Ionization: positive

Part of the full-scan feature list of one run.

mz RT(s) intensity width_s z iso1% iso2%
148.072 111 9.1e0 3 - - -
229.159 112 4.6e1 4 - - -
143.955 112 1.4e1 3 - - -
123.038 113 2.1e1 4 - - -
221.082 114 1.2e1 3 - - -
216.976 114 4.1e0 4 - - -
494.174 114 6.1e0 3 - - -
130.970 116 4.2e1 4 - - -
139.019 116 1.6e1 4 - - -
170.045 116 4.6e1 5 - - -
209.002 116 5.1e0 4 - - -
142.968 117 6.1e0 5 - - -
365.118 117 1.4e1 5 - - -
157.037 118 6.9e0 5 - - -
114.968 118 1.1e1 4 - - -
147.069 119 4.1e0 5 - - -
141.960 121 7.2e1 11 - - -
130.964 122 4.1e1 3 - - -
249.049 122 6.1e0 5 - - -
139.036 123 7.3e0 4 - - -
157.999 124 2.1e1 6 - - -
142.980 124 6.1e0 8 - - -
182.992 125 1.6e1 6 - - -
130.010 125 1.0e1 5 - - -
129.034 126 1.5e1 5 - - -
125.968 126 4.1e0 4 - - -
149.954 128 1.0e1 7 - - -
183.980 128 7.1e0 4 - - -
149.965 128 7.1e0 5 - - -
202.940 129 1.2e1 7 - - -
147.053 129 7.1e0 5 - - -
307.077 129 1.9e1 4 - - -
229.157 130 9.3e1 3 - - -
236.928 131 1.1e1 5 - - -
141.000 131 8.1e0 4 - - -
186.960 132 3.9e1 7 - - -
130.969 133 5.8e1 5 - - -
111.025 133 3.4e1 6 - - -
159.960 133 1.1e1 3 - - -
154.989 133 1.1e1 5 - - -
172.011 133 9.7e0 5 - - -
114.973 134 1.8e1 9 - - -
157.999 134 3.4e1 5 - - -
102.040 134 6.8e0 5 - - -
258.877 134 4.1e0 4 - - -
145.048 136 5.3e0 3 - - -
159.977 137 1.4e1 5 - - -
112.016 137 7.9e0 5 - - -
166.087 137 1.2e1 3 - - -
102.018 137 6.1e0 3 - - -
322.101 138 6.1e0 5 - - -
538.133 139 4.8e1 4 - - -
109.028 139 1.3e1 3 - - -
114.966 140 8.9e0 4 - - -
155.019 140 8.3e0 4 - - -
158.005 141 2.5e1 8 - - -
182.992 141 2.3e1 4 - - -
128.955 142 2.6e1 5 - - -
113.966 143 3.2e1 22 - - -
112.018 143 1.3e1 3 - - -
130.970 144 6.5e1 8 - - -
114.972 144 1.5e1 5 - - -
154.981 144 1.1e1 6 - - -
182.959 144 7.1e0 6 - - -
157.035 144 1.1e1 4 - - -
328.165 146 5.1e0 5 - - -
111.022 147 3.9e1 13 - - -
111.986 147 6.1e0 5 - - -
110.021 147 1.5e1 2 - - -
100.506 148 6.1e0 5 - - -
110.030 150 6.9e0 3 - - -
236.947 150 9.1e0 5 - - -
101.068 150 5.1e0 5 - - -
131.974 154 7.1e0 5 - - -
113.016 154 4.1e0 5 - - -
208.934 155 6.1e0 6 - - -
130.970 155 6.9e1 10 - - -
179.072 155 6.2e1 5 - - -
110.030 155 7.9e0 3 - - -
307.098 156 6.1e0 6 - - -
113.021 156 4.1e0 4 - - -
184.990 159 1.6e1 5 - - -
143.960 160 1.6e1 3 - - -
101.058 160 6.3e0 3 - - -
157.995 161 2.2e1 4 - - -
117.941 162 5.1e0 8 - - -
130.970 164 4.9e1 3 - - -
129.041 164 9.3e0 6 - - -
111.025 164 4.5e1 11 - - -
236.955 164 9.1e0 4 - - -
114.974 165 1.4e1 5 - - -
112.007 165 1.4e1 4 - - -
154.999 165 1.1e1 5 - - -
165.060 165 8.1e0 4 - - -
156.968 166 9.9e0 4 - - -
139.034 166 1.5e1 3 - - -
102.007 167 1.0e1 5 - - -
113.967 169 3.7e1 8 - - -
114.961 169 4.1e0 3 - - -
102.099 169 9.1e0 5 - - -
